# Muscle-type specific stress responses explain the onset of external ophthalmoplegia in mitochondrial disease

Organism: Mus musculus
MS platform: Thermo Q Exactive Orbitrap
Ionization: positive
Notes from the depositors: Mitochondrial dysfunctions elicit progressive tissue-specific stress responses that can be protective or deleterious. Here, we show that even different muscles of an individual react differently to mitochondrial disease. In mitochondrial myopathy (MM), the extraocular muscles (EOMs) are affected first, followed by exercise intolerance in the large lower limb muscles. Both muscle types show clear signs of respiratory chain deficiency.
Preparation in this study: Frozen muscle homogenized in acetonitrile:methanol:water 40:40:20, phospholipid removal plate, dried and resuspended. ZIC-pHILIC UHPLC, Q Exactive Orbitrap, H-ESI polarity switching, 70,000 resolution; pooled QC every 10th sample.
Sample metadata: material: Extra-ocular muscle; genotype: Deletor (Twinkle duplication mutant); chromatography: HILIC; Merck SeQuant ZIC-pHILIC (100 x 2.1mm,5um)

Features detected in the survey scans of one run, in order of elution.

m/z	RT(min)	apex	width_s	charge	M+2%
559.158	10.36	1.3e6	10	1	-
146.980	10.36	5.9e5	27	-	-
163.978	10.36	3.0e5	16	-	-
129.066	10.36	2.6e5	12	-	-
229.085	10.36	2.4e5	7	-	-
149.023	10.36	2.0e5	40	-	-
413.998	10.36	1.9e5	7	-	-
209.154	10.36	1.7e5	37	-	-
148.004	10.38	4.9e5	14	-	-
205.143	10.38	2.2e5	42	-	-
168.123	10.38	1.7e5	43	-	-
60.081	10.38	1.5e5	13	-	-
126.029	10.40	9.1e5	13	-	-
126.030	10.40	8.6e5	9	-	-
698.099	10.40	7.7e5	10	-	-
126.013	10.40	6.1e5	7	-	-
98.984	10.40	4.4e5	7	-	-
86.096	10.40	3.9e5	9	-	-
126.016	10.42	1.9e6	13	-	-
634.593	10.42	1.2e6	10	-	-
295.026	10.42	1.1e6	15	-	-
473.085	10.42	8.4e5	12	-	-
635.592	10.42	8.4e5	12	-	-
126.034	10.42	6.2e5	14	-	-
454.094	10.42	5.5e5	12	-	-
697.601	10.42	4.9e5	10	-	-
187.038	10.42	4.5e5	14	-	-
247.140	10.42	4.2e5	8	-	-
251.019	10.42	4.0e5	7	-	-
130.022	10.42	2.3e5	8	-	-
57.564	10.42	2.1e5	8	-	-
71.072	10.42	1.9e5	9	-	-
751.095	10.44	1.8e6	13	1	40
125.000	10.44	1.6e6	7	-	-
258.133	10.44	9.7e5	8	-	-
562.082	10.44	9.7e5	15	-	-
55.673	10.44	8.7e5	13	-	-
86.096	10.44	6.3e5	8	-	-
69.563	10.44	4.9e5	14	-	-
687.096	10.44	4.5e5	10	-	-
704.123	10.44	3.3e5	7	-	-
564.078	10.44	2.6e5	8	-	-
240.100	10.44	2.2e5	7	-	-
64.969	10.44	2.2e5	13	-	-
768.121	10.46	1.6e6	10	1	31
132.065	10.46	1.6e6	8	-	-
697.100	10.46	1.4e6	9	-	-
645.103	10.46	6.4e5	13	-	-
768.620	10.46	5.4e5	12	1	-
635.095	10.46	4.3e5	10	-	-
362.084	10.46	3.6e5	10	-	-
57.565	10.46	3.3e5	13	-	-
257.670	10.46	3.2e5	5	-	-
69.562	10.46	3.2e5	13	-	-
110.007	10.46	3.1e5	14	-	-
598.099	10.48	1.3e6	15	-	-
284.107	10.48	9.9e5	13	-	-
64.526	10.48	8.9e5	10	-	-
71.073	10.48	4.8e5	8	-	-
605.172	10.48	4.4e5	10	-	-
80.964	10.48	4.4e5	14	-	-
124.087	10.48	3.5e5	31	-	-
104.107	10.50	1.8e6	10	-	-
126.059	10.50	8.2e5	16	-	-
633.153	10.50	8.1e5	8	-	-
394.079	10.50	7.1e5	10	-	-
395.073	10.50	6.7e5	14	-	-
705.613	10.50	6.4e5	10	-	-
98.984	10.50	5.2e5	6	-	-
630.072	10.50	4.6e5	8	-	-
420.040	10.50	4.4e5	7	-	-
258.129	10.52	1.4e6	12	-	-
437.067	10.52	9.2e5	12	-	-
145.044	10.52	9.2e5	14	-	-
58.065	10.52	8.5e5	17	-	-
723.113	10.52	8.4e5	10	-	-
312.053	10.52	5.3e5	15	-	-
60.081	10.52	2.4e5	8	-	-
58.064	10.54	4.4e5	12	-	-
59.073	10.54	4.2e5	20	-	-
379.050	10.54	3.4e5	13	-	-
126.028	10.56	2.0e6	15	-	-
465.099	10.60	1.9e6	8	-	-
509.116	10.60	9.3e5	6	-	-
590.113	10.60	9.0e5	5	-	-
632.134	10.61	1.6e6	6	-	-
433.105	10.63	1.1e6	8	-	-
131.956	10.65	1.8e6	29	-	-
564.175	10.67	9.1e5	5	-	-
644.244	10.69	1.6e6	9	-	-
388.160	10.69	1.1e6	13	-	-
479.139	10.69	9.2e5	5	-	-
57.045	10.71	1.8e6	10	-	-
115.050	10.71	1.3e6	14	-	-
87.055	10.71	7.4e5	23	-	-
394.215	10.75	1.7e6	8	-	-
520.232	10.79	1.6e6	9	-	-
186.106	10.79	1.5e6	21	-	-
656.354	10.79	1.3e6	5	-	-
540.284	10.79	1.0e6	7	-	-
278.146	10.81	1.9e6	14	-	-
534.229	10.81	6.8e5	10	-	-
57.045	10.85	1.8e6	12	-	-
129.066	10.85	1.4e6	13	-	-
126.024	10.87	7.1e5	6	-	-
407.205	10.87	4.6e5	17	-	-
132.109	10.89	1.6e6	9	-	-
110.027	10.89	1.3e6	10	-	-
171.076	10.90	1.4e6	14	-	-
101.071	10.90	1.3e6	12	-	-
81.045	10.94	5.3e5	24	-	-
343.164	10.96	1.4e6	20	-	-
273.075	10.96	5.9e5	7	-	-
102.055	10.98	1.9e6	12	-	-
225.131	11.02	5.4e5	47	-	-
315.143	11.04	8.7e5	10	-	-
245.113	11.04	8.5e5	9	-	-
69.045	11.04	6.9e5	23	-	-
58.065	11.04	4.1e5	14	-	-
319.120	11.04	3.9e5	12	-	-
57.045	11.06	9.5e5	5	-	-
123.040	11.06	8.2e5	58	-	-
384.115	11.06	7.1e5	8	-	-
164.067	11.06	3.6e5	37	-	-
139.018	11.08	9.4e5	62	-	-
97.040	11.08	4.0e5	46	-	-
158.045	11.10	1.5e6	12	-	-
132.101	11.10	7.9e5	8	-	-
194.118	11.10	7.2e5	10	-	-
198.053	11.10	5.3e5	9	-	-
100.112	11.10	3.7e5	20	-	-
132.119	11.12	1.6e6	8	-	-
148.074	11.12	5.0e5	10	-	-
97.991	11.12	4.1e5	20	-	-
222.112	11.12	3.8e5	38	-	-
204.087	11.12	3.6e5	7	-	-
86.096	11.12	2.6e5	22	-	-
111.092	11.12	1.7e5	12	-	-
271.104	11.14	1.5e6	12	-	-
181.108	11.14	1.3e6	12	-	-
228.111	11.14	8.5e5	9	-	-
209.103	11.14	5.4e5	13	-	-
262.051	11.14	3.9e5	8	-	-
115.070	11.14	3.7e5	8	-	-
260.053	11.14	2.0e5	7	-	-
406.202	11.16	1.2e6	45	-	-
198.087	11.16	9.7e5	10	-	-
241.154	11.16	3.1e5	41	-	-
84.064	11.16	3.0e5	21	-	-
238.045	11.16	2.9e5	8	-	-
144.065	11.18	5.6e5	10	-	-
249.096	11.18	5.2e5	9	-	-
193.143	11.18	3.7e5	15	-	-
196.170	11.18	1.6e5	19	-	-
329.005	11.19	4.8e5	68	-	-
120.066	11.19	3.5e5	40	-	-
482.197	11.19	3.0e5	9	-	-
110.071	11.19	2.3e5	10	-	-
228.196	11.19	1.9e5	39	-	-
87.055	11.19	1.5e5	8	-	-
371.315	11.19	1.5e5	46	-	-
60.081	11.21	1.3e6	20	-	-
82.053	11.21	1.0e6	69	-	-
128.071	11.21	3.7e5	13	-	-
82.065	11.21	1.5e5	9	-	-
116.034	11.23	8.6e5	9	-	-
132.102	11.23	7.0e5	8	-	-
69.034	11.23	6.9e5	12	-	-
175.071	11.23	1.2e5	7	-	-
116.107	11.25	6.0e5	89	-	-
61.040	11.25	5.6e5	35	-	-
58.065	11.25	4.8e5	10	-	-
315.158	11.25	3.8e5	10	-	-
187.012	11.25	2.8e5	13	-	-
214.099	11.25	2.7e5	30	-	-
276.084	11.25	2.2e5	10	-	-
72.044	11.25	2.0e5	10	-	-
298.035	11.25	1.8e5	8	-	-
195.088	11.25	1.8e5	42	-	-
279.159	11.25	1.6e5	14	-	-
299.258	11.25	1.4e5	19	-	-
173.081	11.25	1.3e5	20	-	-
88.039	11.27	1.8e6	12	-	-
60.045	11.27	1.1e6	13	-	-
275.052	11.27	8.3e5	10	-	-
136.022	11.27	5.4e5	189	-	-
100.076	11.27	5.2e5	33	-	-
144.982	11.27	4.2e5	31	-	-
320.074	11.27	2.9e5	9	-	-
62.230	11.27	2.4e5	10	-	-
166.046	11.27	2.1e5	7	-	-
149.023	11.27	1.9e5	41	-	-
62.229	11.27	1.1e5	13	-	-
158.154	11.29	2.0e6	6	-	-
102.128	11.29	1.6e6	7	-	-
306.058	11.29	1.6e6	9	1	-
190.047	11.29	1.1e6	11	-	-
184.070	11.29	5.4e5	9	-	-
136.062	11.29	4.8e5	20	-	-
202.989	11.29	3.1e5	13	-	-
